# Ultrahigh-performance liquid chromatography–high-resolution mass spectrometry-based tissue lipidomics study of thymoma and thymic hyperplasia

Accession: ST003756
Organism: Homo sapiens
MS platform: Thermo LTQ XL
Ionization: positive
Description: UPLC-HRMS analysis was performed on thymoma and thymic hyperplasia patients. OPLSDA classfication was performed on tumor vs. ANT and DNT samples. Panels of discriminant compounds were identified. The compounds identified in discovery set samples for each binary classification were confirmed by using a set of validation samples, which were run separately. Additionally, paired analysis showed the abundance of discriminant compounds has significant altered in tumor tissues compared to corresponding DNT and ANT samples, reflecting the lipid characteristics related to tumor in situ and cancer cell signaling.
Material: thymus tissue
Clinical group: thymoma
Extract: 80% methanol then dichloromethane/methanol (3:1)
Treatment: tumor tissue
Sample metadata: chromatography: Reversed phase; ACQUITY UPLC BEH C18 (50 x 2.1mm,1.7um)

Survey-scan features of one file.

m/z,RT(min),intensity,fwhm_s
436.340,6.43,1.8e4,12
104.106,6.45,1.2e4,12
555.544,6.48,1.4e4,5
510.487,6.50,9.0e4,6
904.586,6.50,1.7e4,13
146.165,6.51,9.7e3,20
773.536,6.55,6.0e4,14
725.553,6.55,5.8e4,15
703.462,6.56,3.0e4,15
704.116,6.56,1.0e4,14
705.517,6.56,1.0e4,4
703.633,6.58,1.0e5,14
703.535,6.58,9.3e4,6
766.571,6.58,3.3e4,13
704.492,6.58,2.5e4,14
685.564,6.58,2.3e4,14
703.237,6.58,9.8e3,8
704.545,6.59,6.9e4,14
1066.831,6.59,2.4e4,10
774.538,6.59,2.0e4,15
704.477,6.59,1.8e4,13
703.940,6.59,1.6e4,12
703.311,6.59,1.6e4,12
703.215,6.59,1.4e4,7
704.208,6.59,1.2e4,8
703.262,6.59,1.1e4,13
704.057,6.59,1.1e4,8
703.625,6.61,1.1e5,10
703.655,6.61,4.8e4,16
156.352,6.61,3.2e4,6
706.517,6.61,1.5e4,8
703.904,6.61,1.4e4,10
704.032,6.61,1.1e4,10
703.925,6.61,9.8e3,13
156.241,6.62,4.4e4,7
703.375,6.62,1.7e4,12
703.340,6.62,1.5e4,10
703.979,6.62,1.5e4,6
705.748,6.62,1.4e4,7
703.292,6.62,1.3e4,15
184.073,6.62,1.2e4,7
703.946,6.62,1.2e4,11
703.165,6.62,1.2e4,7
703.910,6.62,1.1e4,14
703.995,6.62,1.0e4,8
715.549,6.64,5.0e4,12
176.021,6.64,2.7e4,12
703.368,6.64,2.1e4,5
703.305,6.64,1.6e4,6
703.839,6.64,1.5e4,17
703.989,6.64,1.2e4,9
705.432,6.64,1.1e4,7
703.918,6.64,1.1e4,11
706.023,6.64,1.1e4,8
704.024,6.64,1.0e4,8
704.616,6.65,3.9e4,18
704.527,6.65,3.8e4,8
708.555,6.65,1.9e4,13
703.884,6.65,1.7e4,13
703.277,6.65,1.5e4,12
703.325,6.65,1.3e4,8
703.868,6.65,1.3e4,13
703.896,6.65,1.2e4,9
704.786,6.65,9.8e3,7
704.537,6.67,3.8e4,13
703.445,6.67,2.8e4,15
703.396,6.67,1.9e4,10
703.382,6.67,1.7e4,15
703.876,6.67,1.6e4,13
703.283,6.67,1.3e4,8
706.505,6.67,1.3e4,13
703.953,6.67,1.0e4,5
175.896,6.69,3.5e4,18
703.685,6.69,2.8e4,13
176.146,6.69,1.6e4,17
703.269,6.69,1.3e4,8
703.318,6.69,1.3e4,13
705.374,6.69,1.1e4,17
703.468,6.70,3.5e4,10
704.527,6.70,2.5e4,6
703.438,6.70,2.4e4,17
703.389,6.70,2.2e4,15
707.557,6.70,1.7e4,7
766.539,6.70,1.4e4,14
536.502,6.72,7.8e4,10
748.526,6.72,4.6e4,12
704.632,6.72,4.5e4,14
703.488,6.72,4.1e4,7
703.424,6.72,2.8e4,12
707.581,6.72,2.1e4,15
705.549,6.72,1.3e4,5
837.607,6.72,9.9e3,5
705.607,6.73,2.2e4,11
755.552,6.75,2.2e4,5
185.376,6.75,2.2e4,9
733.584,6.75,1.6e4,24
784.807,6.76,1.3e4,5
185.492,6.76,1.2e4,7
784.728,6.76,1.0e4,11
782.506,6.78,8.8e4,16
782.800,6.78,2.1e4,8
782.916,6.78,1.6e4,8
782.109,6.78,1.2e4,12
768.590,6.78,1.1e4,22
784.856,6.78,1.1e4,7
820.520,6.78,1.1e4,11
782.458,6.79,6.9e4,9
783.510,6.79,4.6e4,17
721.584,6.79,4.4e4,9
783.645,6.79,4.1e4,17
783.491,6.79,4.0e4,12
782.345,6.79,3.0e4,13
783.699,6.79,2.7e4,12
783.474,6.79,2.6e4,14
755.051,6.79,2.2e4,9
782.816,6.79,1.8e4,9
782.250,6.79,1.8e4,16
782.262,6.79,1.7e4,13
782.884,6.79,1.7e4,17
429.196,6.79,1.6e4,15
782.932,6.79,1.5e4,11
783.208,6.79,1.2e4,13
782.008,6.79,1.2e4,10
783.820,6.79,1.1e4,12
781.975,6.79,1.1e4,5
782.119,6.79,9.9e3,12
241.424,6.79,9.9e3,9
804.548,6.81,4.0e4,14
783.661,6.81,3.6e4,13
195.770,6.81,3.2e4,11
198.737,6.81,2.7e4,7
782.859,6.81,1.9e4,12
781.573,6.81,1.8e4,11
782.966,6.81,1.4e4,6
618.044,6.81,1.4e4,16
782.054,6.81,1.4e4,10
784.797,6.81,1.3e4,8
782.042,6.81,1.1e4,10
794.059,6.81,1.1e4,12
783.829,6.81,1.0e4,10
195.645,6.82,6.3e4,16
173.907,6.82,5.2e4,6
735.561,6.82,5.0e4,22
173.795,6.82,4.8e4,7
196.865,6.82,4.8e4,8
782.360,6.82,3.7e4,11
782.320,6.82,2.8e4,13
785.120,6.82,2.2e4,8
783.872,6.82,1.8e4,8
794.946,6.82,1.7e4,15
782.230,6.82,1.6e4,13
785.073,6.82,1.4e4,7
782.156,6.82,1.4e4,7
791.554,6.82,1.3e4,5
781.938,6.82,1.3e4,6
384.346,6.82,1.3e4,23
782.923,6.82,1.3e4,13
174.018,6.82,1.2e4,6
785.377,6.82,1.0e4,10
776.253,6.82,1.0e4,15
784.397,6.82,1.0e4,8
732.586,6.84,3.6e4,22
195.895,6.84,3.0e4,16
732.518,6.84,2.8e4,19
898.534,6.84,2.2e4,14
782.332,6.84,2.1e4,13
782.906,6.84,1.8e4,10
782.133,6.84,1.7e4,12
783.002,6.84,1.5e4,9
782.214,6.84,1.4e4,15
782.982,6.84,1.4e4,8
785.181,6.84,1.4e4,9
784.006,6.84,1.4e4,8
198.744,6.84,1.2e4,16
783.921,6.84,1.2e4,11
783.247,6.84,1.1e4,4
782.638,6.85,1.1e5,16
782.497,6.85,1.0e5,13
782.651,6.85,7.3e4,15
782.470,6.85,6.8e4,12
782.449,6.85,5.4e4,13
782.192,6.85,2.5e4,11
782.294,6.85,2.5e4,8
782.865,6.85,2.3e4,5
782.941,6.85,1.9e4,10
783.939,6.85,1.6e4,10
782.100,6.85,1.5e4,8
782.145,6.85,1.4e4,12
783.308,6.85,1.2e4,4
783.056,6.85,1.1e4,7
782.483,6.86,7.1e4,16
782.668,6.86,6.9e4,14
782.306,6.86,2.8e4,7
782.833,6.86,2.6e4,11
782.850,6.86,1.8e4,16
818.601,6.86,1.6e4,17
782.200,6.86,1.6e4,12
722.510,6.86,1.5e4,10
783.034,6.86,1.4e4,9
241.426,6.86,1.0e4,8
